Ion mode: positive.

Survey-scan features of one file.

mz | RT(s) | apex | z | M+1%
382.162 | 158 | 1.6e1 | - | -
116.967 | 158 | 1.4e1 | - | -
187.926 | 158 | 1.1e1 | - | -
297.078 | 159 | 2.7e1 | - | -
135.969 | 159 | 2.4e1 | - | -
386.114 | 159 | 2.0e1 | - | -
112.076 | 159 | 1.4e1 | - | -
342.112 | 159 | 1.4e1 | - | -
149.931 | 159 | 1.3e1 | - | -
102.967 | 159 | 1.1e1 | - | -
153.957 | 160 | 1.1e1 | - | -
108.906 | 160 | 4.1e0 | - | -
201.964 | 160 | 4.1e0 | - | -
127.036 | 161 | 1.4e1 | - | -
185.982 | 162 | 2.2e1 | - | -
112.954 | 162 | 1.7e1 | - | -
382.841 | 162 | 1.7e1 | - | -
265.893 | 162 | 7.1e0 | - | -
140.951 | 163 | 4.0e1 | - | -
118.959 | 163 | 1.4e1 | - | -
211.426 | 163 | 7.1e0 | - | -
153.964 | 164 | 1.1e1 | - | -
184.923 | 164 | 7.1e0 | - | -
153.127 | 164 | 6.1e0 | - | -
128.951 | 165 | 2.5e1 | - | -
109.969 | 165 | 1.6e1 | - | -
159.962 | 166 | 8.1e0 | - | -
154.969 | 168 | 3.4e1 | - | -
146.952 | 168 | 1.0e1 | - | -
243.885 | 168 | 9.1e0 | - | -
158.002 | 170 | 1.4e1 | - | -
155.968 | 170 | 1.1e1 | - | -
145.049 | 171 | 2.6e1 | - | -
109.971 | 171 | 1.0e1 | - | -
178.991 | 173 | 2.4e1 | - | -
103.964 | 173 | 1.2e1 | - | -
298.081 | 173 | 1.2e1 | - | -
260.883 | 173 | 1.1e1 | - | -
187.922 | 173 | 1.0e1 | - | -
112.954 | 174 | 1.5e1 | - | -
124.958 | 174 | 1.2e1 | - | -
144.963 | 175 | 1.2e1 | - | -
211.429 | 175 | 7.1e0 | - | -
111.018 | 177 | 1.9e1 | - | -
378.834 | 177 | 1.2e1 | - | -
111.971 | 177 | 5.1e0 | - | -
100.960 | 178 | 2.2e1 | - | -
377.842 | 178 | 9.1e0 | - | -
135.975 | 179 | 1.6e1 | - | -
268.896 | 179 | 1.0e1 | - | -
387.847 | 179 | 7.3e0 | - | -
185.988 | 180 | 1.8e1 | - | -
282.046 | 180 | 5.1e0 | - | -
267.892 | 181 | 1.3e1 | - | -
162.054 | 182 | 3.7e1 | - | -
179.070 | 182 | 1.3e1 | - | -
102.961 | 183 | 1.0e1 | - | -
154.969 | 184 | 3.6e1 | - | -
260.880 | 184 | 1.2e1 | - | -
307.076 | 184 | 6.3e0 | - | -
154.964 | 185 | 3.6e1 | - | -
627.298 | 185 | 3.1e1 | - | -
486.130 | 185 | 2.8e1 | - | -
111.019 | 185 | 2.6e1 | - | -
384.832 | 185 | 1.6e1 | - | -
382.829 | 185 | 1.6e1 | - | -
102.506 | 185 | 1.3e1 | - | -
113.935 | 186 | 9.1e0 | - | -
281.049 | 188 | 2.1e1 | - | -
391.284 | 188 | 1.2e1 | - | -
313.905 | 188 | 1.2e1 | - | -
297.082 | 189 | 3.6e1 | - | -
185.983 | 189 | 1.5e1 | - | -
109.967 | 189 | 1.3e1 | - | -
223.990 | 189 | 8.1e0 | - | -
130.966 | 190 | 3.2e1 | - | -
112.958 | 190 | 1.6e1 | - | -
181.920 | 190 | 9.1e0 | - | -
111.016 | 191 | 3.2e1 | - | -
135.970 | 191 | 2.3e1 | - | -
158.001 | 191 | 1.7e1 | - | -
137.059 | 191 | 1.4e1 | - | -
118.963 | 191 | 1.0e1 | - | -
144.962 | 192 | 1.6e1 | - | -
130.064 | 193 | 1.4e1 | - | -
109.513 | 193 | 7.7e0 | - | -
422.134 | 195 | 2.7e1 | - | -
126.968 | 195 | 1.7e1 | - | -
298.085 | 196 | 1.1e1 | - | -
384.831 | 197 | 1.6e1 | - | -
182.959 | 198 | 2.5e1 | - | -
142.990 | 198 | 2.3e1 | - | -
267.897 | 198 | 2.1e1 | - | -
382.837 | 198 | 1.8e1 | - | -
185.926 | 198 | 1.0e1 | - | -
181.925 | 198 | 7.1e0 | - | -
140.950 | 199 | 4.1e1 | - | -
147.948 | 199 | 2.2e1 | - | -
178.989 | 199 | 1.9e1 | - | -
125.965 | 200 | 3.3e1 | - | -
187.923 | 201 | 1.6e1 | - | -
108.514 | 201 | 1.1e1 | - | -
176.968 | 202 | 3.0e1 | - | -
128.956 | 202 | 1.9e1 | - | -
153.962 | 202 | 1.2e1 | - | -
193.049 | 203 | 2.6e1 | - | -
145.049 | 204 | 4.1e1 | - | -
367.089 | 206 | 2.4e1 | - | -
127.036 | 206 | 1.9e1 | - | -
384.840 | 207 | 1.8e1 | - | -
153.124 | 209 | 1.5e1 | - | -
154.969 | 210 | 4.1e1 | - | -
185.988 | 210 | 1.9e1 | - | -
110.974 | 210 | 1.3e1 | - | -
382.841 | 211 | 1.8e1 | - | -
112.958 | 211 | 1.5e1 | - | -
119.958 | 212 | 1.4e1 | - | -
223.988 | 212 | 1.0e1 | - | -
385.830 | 213 | 1.4e1 | - | -
108.516 | 213 | 1.1e1 | - | -
153.955 | 213 | 1.0e1 | - | -
142.992 | 214 | 2.6e1 | - | -
125.964 | 215 | 3.0e1 | - | -
297.081 | 215 | 2.6e1 | - | -
100.957 | 215 | 2.2e1 | - | -
130.969 | 216 | 2.4e1 | - | -
146.059 | 216 | 2.1e1 | - | -
383.839 | 216 | 1.9e1 | - | -
185.921 | 216 | 1.3e1 | - | -
155.972 | 216 | 1.0e1 | - | -
211.429 | 217 | 1.2e1 | - | -
209.152 | 218 | 3.9e1 | - | -
145.048 | 218 | 1.2e1 | - | -
110.980 | 218 | 8.1e0 | - | -
103.963 | 219 | 1.1e1 | - | -
128.950 | 220 | 3.2e1 | - | -
185.983 | 220 | 2.1e1 | - | -
243.881 | 220 | 6.1e0 | - | -
135.969 | 221 | 2.0e1 | - | -
100.959 | 222 | 2.7e1 | - | -
113.937 | 222 | 9.2e0 | - | -
147.065 | 225 | 2.6e1 | - | -
701.038 | 225 | 1.6e1 | - | -
155.005 | 226 | 1.3e1 | - | -
182.960 | 228 | 2.5e1 | - | -
119.961 | 229 | 2.1e1 | - | -
177.053 | 230 | 3.7e1 | - | -
530.062 | 230 | 2.2e1 | - | -
179.069 | 230 | 1.3e1 | - | -
153.956 | 230 | 1.2e1 | - | -
163.072 | 230 | 1.2e1 | - | -
142.962 | 231 | 1.7e1 | - | -
135.970 | 232 | 2.0e1 | - | -
187.925 | 232 | 1.5e1 | - | -
161.966 | 233 | 6.1e0 | - | -
447.126 | 234 | 2.3e1 | - | -
127.038 | 234 | 1.8e1 | - | -
256.061 | 234 | 1.7e1 | - | -
312.107 | 234 | 1.7e1 | - | -
267.895 | 234 | 1.3e1 | - | -
515.076 | 234 | 1.2e1 | - | -
384.834 | 235 | 1.8e1 | - | -
116.970 | 235 | 1.6e1 | - | -
118.961 | 235 | 1.1e1 | - | -
185.983 | 236 | 1.7e1 | - | -
126.971 | 236 | 1.3e1 | - | -
304.852 | 236 | 1.1e1 | - | -
119.956 | 237 | 1.4e1 | - | -
185.922 | 238 | 1.3e1 | - | -
191.145 | 240 | 3.3e1 | - | -
223.061 | 240 | 2.3e1 | - | -
380.840 | 240 | 1.5e1 | - | -
159.961 | 240 | 1.2e1 | - | -
103.965 | 240 | 1.1e1 | - | -
187.925 | 241 | 1.3e1 | - | -
442.119 | 242 | 4.3e1 | - | -
515.069 | 242 | 3.6e1 | - | -
151.075 | 242 | 1.7e1 | - | -
155.968 | 243 | 1.0e1 | - | -
135.965 | 244 | 1.5e1 | - | -
124.958 | 244 | 1.4e1 | - | -
108.515 | 244 | 1.1e1 | - | -
158.004 | 245 | 1.2e1 | - | -
153.957 | 245 | 1.0e1 | - | -
683.246 | 245 | 8.3e0 | - | -
142.993 | 246 | 2.4e1 | - | -
759.223 | 247 | 1.8e1 | - | -
433.113 | 248 | 2.2e1 | - | -
108.963 | 248 | 1.8e1 | - | -
126.968 | 248 | 1.4e1 | - | -
173.128 | 249 | 3.7e1 | - | -
187.923 | 250 | 2.1e1 | - | -
184.926 | 250 | 1.8e1 | - | -
224.063 | 250 | 1.0e1 | - | -
135.973 | 251 | 1.7e1 | - | -
116.968 | 251 | 1.3e1 | - | -
102.506 | 251 | 1.1e1 | - | -
133.100 | 252 | 3.7e1 | - | -
236.988 | 252 | 3.0e1 | - | -
175.147 | 252 | 2.8e1 | - | -
